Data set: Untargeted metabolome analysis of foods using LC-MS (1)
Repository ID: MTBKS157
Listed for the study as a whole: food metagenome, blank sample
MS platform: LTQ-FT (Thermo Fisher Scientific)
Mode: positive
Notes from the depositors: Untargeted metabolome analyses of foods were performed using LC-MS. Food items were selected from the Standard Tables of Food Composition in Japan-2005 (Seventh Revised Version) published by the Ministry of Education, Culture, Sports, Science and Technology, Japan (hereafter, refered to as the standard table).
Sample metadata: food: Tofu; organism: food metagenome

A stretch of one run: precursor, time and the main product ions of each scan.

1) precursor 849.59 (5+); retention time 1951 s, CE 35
(822.149 19),(985.110 20),(998.565 22),(1002.380 35),(1027.294 19),(1031.727 54),(1835.070 32),(1936.585 22),(1939.424 80),(1943.054 47),
(1951.991 100),(1958.054 42),(1959.619 67),(1969.024 68),(1979.183 33),(1981.098 69),(1998.109 25),(1999.379 29)

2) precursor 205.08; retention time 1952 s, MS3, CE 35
(188.056 100)

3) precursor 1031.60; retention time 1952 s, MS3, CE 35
(509.104 11),(673.865 16),(782.008 29),(805.612 20),(898.624 17),(926.509 13),(942.309 29),(948.053 68),(949.607 86),(962.019 59),
(967.689 100),(971.028 56),(985.039 76),(986.517 10),(989.647 52),(995.073 21),(1016.213 40),(1019.041 52)

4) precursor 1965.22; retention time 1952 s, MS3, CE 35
(1787.850 5),(1797.033 6),(1905.730 11),(1922.705 40),(1937.378 9),(1948.001 7),(1949.288 41),(1954.204 100),(1960.246 38),(1961.074 8)

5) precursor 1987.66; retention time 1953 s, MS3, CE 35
(1843.148 98),(1854.068 7),(1866.136 8),(1908.269 7),(1919.906 7),(1921.118 18),(1924.384 51),(1929.148 6),(1939.833 10),(1942.460 32),
(1944.459 6),(1948.068 23),(1950.178 23),(1965.218 100),(1970.080 8),(1974.613 8),(1976.504 7),(1980.999 24)

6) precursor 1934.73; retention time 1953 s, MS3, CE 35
(1790.506 15),(1797.081 39),(1815.080 13),(1825.299 14),(1852.438 19),(1879.689 11),(1883.069 8),(1888.931 18),(1901.072 12),(1903.463 46),
(1911.026 10),(1911.877 71),(1914.602 44),(1917.510 16),(1922.572 14),(1924.487 11),(1927.448 17),(1930.534 100)

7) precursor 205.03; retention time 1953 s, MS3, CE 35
(188.034 100)

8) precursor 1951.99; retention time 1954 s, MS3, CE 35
(1713.266 21),(1802.408 6),(1830.530 5),(1865.229 27),(1873.334 25),(1875.920 18),(1898.898 49),(1913.442 11),(1926.863 100),(1929.161 27),
(1929.802 12),(1930.660 4),(1933.563 11)

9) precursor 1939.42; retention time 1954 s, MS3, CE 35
(1859.141 6),(1869.543 7),(1893.121 4),(1911.837 7),(1916.320 9),(1917.722 9),(1920.065 100),(1926.721 5),(1929.259 7),(1931.687 37)

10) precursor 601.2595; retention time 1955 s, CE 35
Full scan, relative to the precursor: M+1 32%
(188.074 39),(205.049 100),(379.143 12),(396.815 8)

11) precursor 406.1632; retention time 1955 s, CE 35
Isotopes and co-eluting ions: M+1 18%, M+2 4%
(259.093 100),(277.119 18)

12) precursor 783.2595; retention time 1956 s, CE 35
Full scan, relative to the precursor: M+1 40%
(417.236 7),(579.063 100),(646.466 6),(753.078 5),(761.273 5)

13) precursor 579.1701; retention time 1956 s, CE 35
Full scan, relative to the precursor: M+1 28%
(255.174 46),(417.154 100)

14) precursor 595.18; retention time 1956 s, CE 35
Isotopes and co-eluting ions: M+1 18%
(188.193 30),(205.080 100),(435.091 6),(448.389 5),(490.515 11),(507.586 4),(527.133 12),(529.730 8),(533.923 6),(539.933 11),
(560.658 6),(564.274 21),(568.118 15),(571.320 9),(573.070 8),(576.314 5),(577.054 22),(578.199 8)

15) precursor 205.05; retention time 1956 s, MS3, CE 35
(188.010 100)

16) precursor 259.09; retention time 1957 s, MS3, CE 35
(83.985 15),(115.959 13),(124.945 11),(126.010 10),(127.011 4),(141.950 40),(144.041 7),(153.053 7),(157.986 17),(169.938 12),
(175.965 11),(187.184 8),(188.055 12),(199.039 16),(207.174 8),(224.030 5),(241.172 100),(242.013 41)

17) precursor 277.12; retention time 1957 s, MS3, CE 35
(259.193 100)

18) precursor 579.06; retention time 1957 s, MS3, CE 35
(155.811 24),(254.985 100),(417.362 96),(561.817 7)

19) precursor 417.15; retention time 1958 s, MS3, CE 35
(255.135 100)

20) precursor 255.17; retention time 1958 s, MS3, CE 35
(137.015 43),(170.986 8),(198.924 100),(226.895 73)

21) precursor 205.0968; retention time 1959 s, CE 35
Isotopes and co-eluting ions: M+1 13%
(188.038 100)

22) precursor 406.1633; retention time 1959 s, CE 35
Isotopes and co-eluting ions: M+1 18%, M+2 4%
(259.092 100),(277.117 17)

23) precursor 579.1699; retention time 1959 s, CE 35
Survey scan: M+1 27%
(255.140 51),(417.155 100)

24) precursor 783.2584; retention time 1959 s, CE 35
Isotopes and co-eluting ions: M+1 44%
(579.078 100)

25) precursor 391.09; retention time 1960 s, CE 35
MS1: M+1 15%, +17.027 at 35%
(148.981 86),(166.902 41),(180.979 100),(205.175 9),(231.175 5),(233.150 4),(260.121 14),(261.030 14),(278.961 53),(372.685 76),
(373.999 7),(382.754 7)

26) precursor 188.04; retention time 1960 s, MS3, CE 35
(144.069 9),(146.019 100)

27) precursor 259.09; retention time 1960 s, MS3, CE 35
(83.981 9),(98.899 5),(126.011 21),(126.999 10),(142.052 59),(152.938 5),(156.125 5),(157.938 16),(169.899 14),(176.055 9),
(182.126 7),(187.174 5),(188.049 18),(195.367 8),(199.144 20),(207.065 15),(241.141 100),(242.052 52)

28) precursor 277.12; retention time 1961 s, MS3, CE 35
(259.206 100)

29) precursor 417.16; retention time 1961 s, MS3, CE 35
(255.119 100)

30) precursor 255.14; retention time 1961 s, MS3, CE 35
(119.042 6),(136.942 60),(145.143 22),(185.314 22),(199.144 92),(227.107 100),(237.001 49)

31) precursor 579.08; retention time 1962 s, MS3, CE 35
(255.111 33),(417.102 100)

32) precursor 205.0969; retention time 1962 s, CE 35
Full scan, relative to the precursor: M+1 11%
(188.019 100)

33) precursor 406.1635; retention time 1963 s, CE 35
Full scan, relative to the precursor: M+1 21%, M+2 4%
(259.111 100),(277.112 14)

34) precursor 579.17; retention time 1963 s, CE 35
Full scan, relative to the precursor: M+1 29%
(255.105 39),(417.136 100)

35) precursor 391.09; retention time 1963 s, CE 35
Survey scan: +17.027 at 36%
(149.014 100),(166.081 9),(166.843 45),(179.891 6),(181.037 78),(187.086 9),(198.126 10),(228.172 6),(259.090 8),(260.784 34),
(278.985 76),(301.192 6),(312.154 5),(326.741 10),(359.277 6),(372.732 83),(374.283 9),(381.261 15)

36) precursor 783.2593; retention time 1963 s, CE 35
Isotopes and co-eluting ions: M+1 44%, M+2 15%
(579.048 100),(704.852 6)

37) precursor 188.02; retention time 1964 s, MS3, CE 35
(144.014 10),(146.059 100)

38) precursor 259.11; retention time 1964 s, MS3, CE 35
(83.987 9),(98.792 10),(116.015 10),(126.003 20),(126.885 9),(141.964 37),(153.099 7),(156.036 12),(158.050 16),(169.966 9),
(176.086 6),(187.114 7),(188.053 9),(199.117 21),(207.163 6),(224.145 5),(241.064 100),(242.071 72)

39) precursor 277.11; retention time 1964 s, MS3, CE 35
(65.710 8),(259.119 100)

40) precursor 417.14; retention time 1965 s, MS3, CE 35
(255.064 100)

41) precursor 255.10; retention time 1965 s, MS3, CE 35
(81.064 10),(136.999 28),(145.064 9),(153.194 6),(171.324 8),(199.026 100),(213.118 6),(227.110 25),(237.054 28)

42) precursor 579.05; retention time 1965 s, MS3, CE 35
(155.030 7),(254.887 20),(417.184 100)

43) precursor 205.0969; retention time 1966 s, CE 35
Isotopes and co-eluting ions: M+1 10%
(187.966 100)

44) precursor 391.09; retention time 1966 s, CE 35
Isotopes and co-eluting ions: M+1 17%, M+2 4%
(149.025 100),(166.967 30),(181.018 71),(186.955 6),(199.055 6),(204.799 5),(244.220 6),(260.102 8),(260.707 29),(278.971 100),
(372.267 21),(372.997 53)

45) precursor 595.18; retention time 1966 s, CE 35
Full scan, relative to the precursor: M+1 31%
(181.135 7),(188.103 27),(189.221 7),(204.951 100),(433.207 6),(480.912 5),(497.699 7),(519.107 5),(544.036 13),(557.640 9),
(567.325 5),(570.317 5),(574.302 4),(576.456 14),(577.330 24),(580.840 9),(586.025 11),(586.748 5)

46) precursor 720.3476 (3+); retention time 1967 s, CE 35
(356.202 20),(666.687 29),(682.778 43),(704.648 23),(709.114 26),(735.491 32),(838.365 25),(893.837 38),(902.681 100),(903.609 21),
(966.421 18),(967.228 27),(1851.229 25),(1931.351 38),(1953.875 27),(1986.325 41),(1987.236 46),(1999.996 31)

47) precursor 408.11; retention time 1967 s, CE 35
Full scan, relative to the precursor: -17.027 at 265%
(182.986 4),(227.222 5),(230.998 7),(259.097 24),(260.205 29),(261.144 100),(261.928 10),(277.022 6),(279.203 61),(280.942 6),
(319.365 17),(336.253 6),(340.343 16),(365.321 5),(390.182 10),(390.844 68),(397.381 10),(399.307 37)

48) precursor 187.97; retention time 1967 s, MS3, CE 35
(144.028 9),(145.963 100)

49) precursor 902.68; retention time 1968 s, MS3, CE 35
(417.399 13),(571.169 16),(597.432 12),(657.591 11),(717.761 19),(735.280 17),(736.624 15),(806.907 19),(830.025 57),(837.211 48),
(837.905 25),(843.342 11),(845.848 11),(846.473 12),(863.611 9),(885.043 100),(886.006 40),(893.592 30)

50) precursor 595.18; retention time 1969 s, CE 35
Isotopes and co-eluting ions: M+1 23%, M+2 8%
(187.925 23),(205.063 100),(418.087 5),(484.331 6),(491.903 12),(507.489 4),(513.759 7),(527.257 7),(529.650 10),(532.673 14),
(533.882 5),(549.895 11),(560.269 7),(563.648 4),(576.809 31),(577.599 8),(579.737 15),(583.980 11)

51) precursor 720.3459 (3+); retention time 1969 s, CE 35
(682.565 24),(704.393 26),(735.387 27),(736.404 20),(830.066 19),(838.736 24),(894.215 20),(902.753 100),(963.308 21),(966.740 22),
(1904.124 47),(1908.030 27),(1928.122 19),(1950.681 33),(1952.932 23),(1978.927 67),(1989.875 31),(1997.650 55)

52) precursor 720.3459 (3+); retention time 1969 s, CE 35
(673.343 14),(682.952 13),(735.507 9),(838.640 17),(902.750 36),(966.847 9),(1892.705 13),(1942.108 22),(1943.727 15),(1954.351 77),
(1966.179 22),(1967.287 16),(1968.868 11),(1985.188 22),(1991.180 45),(1994.622 13),(1997.991 14),(1999.667 100)

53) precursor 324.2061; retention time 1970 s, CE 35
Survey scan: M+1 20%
(268.235 100)

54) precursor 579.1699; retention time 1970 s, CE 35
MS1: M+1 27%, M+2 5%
(255.093 36),(256.110 9),(417.124 100),(418.214 26)

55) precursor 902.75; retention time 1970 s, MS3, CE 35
(455.077 10),(588.322 16),(604.226 15),(735.642 46),(736.543 25),(765.874 33),(774.332 20),(782.543 35),(828.664 12),(830.228 61),
(838.586 16),(845.469 10),(850.557 13),(862.314 11),(880.167 28),(881.117 18),(884.784 100),(894.191 12)

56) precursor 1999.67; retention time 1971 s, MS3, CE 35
(1772.639 6),(1859.038 7),(1909.410 15),(1931.313 8),(1937.399 10),(1939.516 17),(1944.259 54),(1947.575 30),(1953.642 9),(1965.596 77),
(1966.264 31),(1967.762 28),(1981.695 25),(1983.723 10),(1990.141 12),(1993.045 28),(1994.607 100),(1997.749 39)

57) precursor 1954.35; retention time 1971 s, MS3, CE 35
(1159.282 21),(1764.106 28),(1876.896 25),(1878.118 80),(1890.928 18),(1896.576 12),(1901.317 67),(1909.462 56),(1915.405 100),(1922.472 43),
(1928.228 20),(1931.868 15),(1937.105 11),(1940.066 12),(1942.400 21),(1944.201 14),(1945.447 35),(1950.066 62)

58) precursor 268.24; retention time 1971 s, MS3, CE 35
(212.016 100),(252.112 4)

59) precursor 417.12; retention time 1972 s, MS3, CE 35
(255.146 100)

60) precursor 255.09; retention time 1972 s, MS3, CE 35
(136.981 35),(138.126 12),(140.997 6),(145.020 11),(165.970 4),(180.871 5),(199.146 100),(199.888 5),(208.905 5),(227.026 50),
(228.115 15),(237.287 12),(238.127 5)

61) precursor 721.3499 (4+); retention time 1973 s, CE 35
(684.940 15),(689.449 94),(699.405 24),(829.744 7),(839.371 9),(893.642 8),(902.743 18),(967.457 8),(1898.423 9),(1905.151 28),
(1928.141 23),(1946.729 8),(1967.154 100),(1968.865 9),(1970.590 14),(1980.544 36),(1987.773 16),(1991.094 8)

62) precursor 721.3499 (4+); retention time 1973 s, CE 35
(681.080 8),(682.742 9),(685.181 14),(689.533 100),(699.461 27),(705.476 7),(783.532 6),(903.276 10),(1880.441 28),(1908.141 9),
(1936.676 56),(1958.084 36),(1963.131 8),(1965.542 8),(1971.980 7),(1977.747 25),(1981.407 19),(1990.752 24)

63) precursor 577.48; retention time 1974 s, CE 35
(308.688 8),(355.206 20),(363.673 21),(427.938 9),(507.466 8),(527.408 15),(540.704 17),(541.920 7),(544.700 15),(545.324 7),
(548.631 41),(551.853 100),(553.358 27),(556.291 14),(557.356 9),(562.298 22),(563.404 11),(567.401 28)

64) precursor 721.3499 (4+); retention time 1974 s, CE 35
(671.281 6),(683.389 7),(685.088 32),(685.820 5),(689.488 100),(690.221 23),(699.267 18),(699.915 15),(705.363 6),(708.703 7),
(894.696 6),(913.440 5),(950.346 6),(1015.044 10),(1820.959 13),(1990.526 44),(1995.655 5),(1996.984 6)

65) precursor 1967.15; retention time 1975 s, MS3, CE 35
(1878.914 5),(1917.802 13),(1919.249 6),(1926.381 8),(1928.223 8),(1938.459 4),(1948.979 5),(1951.962 100),(1957.193 13)

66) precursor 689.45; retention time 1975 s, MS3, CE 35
(322.268 27),(405.293 85),(484.695 32),(485.822 53),(527.461 29),(532.129 35),(550.134 41),(553.194 98),(553.795 27),(598.514 41),
(618.622 27),(633.012 35),(660.833 36),(663.260 29),(671.066 100),(674.131 91),(676.863 70),(681.253 40)

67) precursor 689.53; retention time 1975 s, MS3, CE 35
(308.188 33),(327.192 34),(341.121 30),(422.233 30),(454.055 47),(468.084 37),(498.554 36),(527.260 73),(596.419 80),(609.386 46),
(619.526 39),(622.694 60),(637.269 52),(639.518 38),(658.838 39),(668.352 100),(671.496 56),(680.901 52)

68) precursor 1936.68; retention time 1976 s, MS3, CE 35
(1044.001 14),(1777.635 8),(1806.313 50),(1822.674 24),(1836.707 74),(1848.019 16),(1850.264 57),(1864.135 100),(1891.797 11),(1896.366 8),
(1900.435 22),(1902.303 54),(1905.861 13),(1913.179 8),(1922.231 12),(1924.386 13),(1928.547 94),(1933.542 15)

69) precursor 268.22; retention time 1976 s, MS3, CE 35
(212.137 100),(252.155 7)

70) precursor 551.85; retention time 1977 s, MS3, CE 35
(223.782 75),(249.234 26),(285.854 22),(290.569 17),(308.392 38),(310.223 35),(354.843 47),(364.388 56),(414.263 68),(418.777 33),
(452.126 27),(452.755 29),(483.168 30),(527.391 100),(528.459 29),(529.807 29),(538.179 87),(540.133 31)

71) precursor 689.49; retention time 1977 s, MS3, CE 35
(223.212 33),(327.999 33),(427.581 79),(429.030 26),(455.608 17),(483.970 26),(528.336 94),(539.443 46),(540.737 48),(557.746 75),
(567.068 100),(568.023 34),(600.357 73),(611.498 63),(629.109 78),(673.471 52),(676.866 44)

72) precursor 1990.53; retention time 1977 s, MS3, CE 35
(1742.604 84),(1850.623 11),(1891.863 13),(1906.260 12),(1911.272 37),(1923.403 52),(1930.848 31),(1938.690 15),(1944.680 60),(1949.478 20),
(1951.324 15),(1954.157 26),(1961.203 74),(1968.144 27),(1972.190 16),(1973.881 100),(1986.926 11),(1988.168 27)

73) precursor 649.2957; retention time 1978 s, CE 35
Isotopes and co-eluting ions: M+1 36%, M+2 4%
(188.080 40),(205.082 100),(371.447 6),(445.259 5),(487.208 4),(528.311 6),(574.466 4),(575.341 5),(579.334 8),(591.592 8),
(599.121 6),(601.904 7),(622.386 6),(626.107 4),(631.190 19),(635.512 13),(636.518 6)

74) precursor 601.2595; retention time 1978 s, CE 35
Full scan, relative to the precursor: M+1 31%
(188.007 39),(205.055 100),(379.098 21),(396.962 6),(589.391 4),(591.397 9)
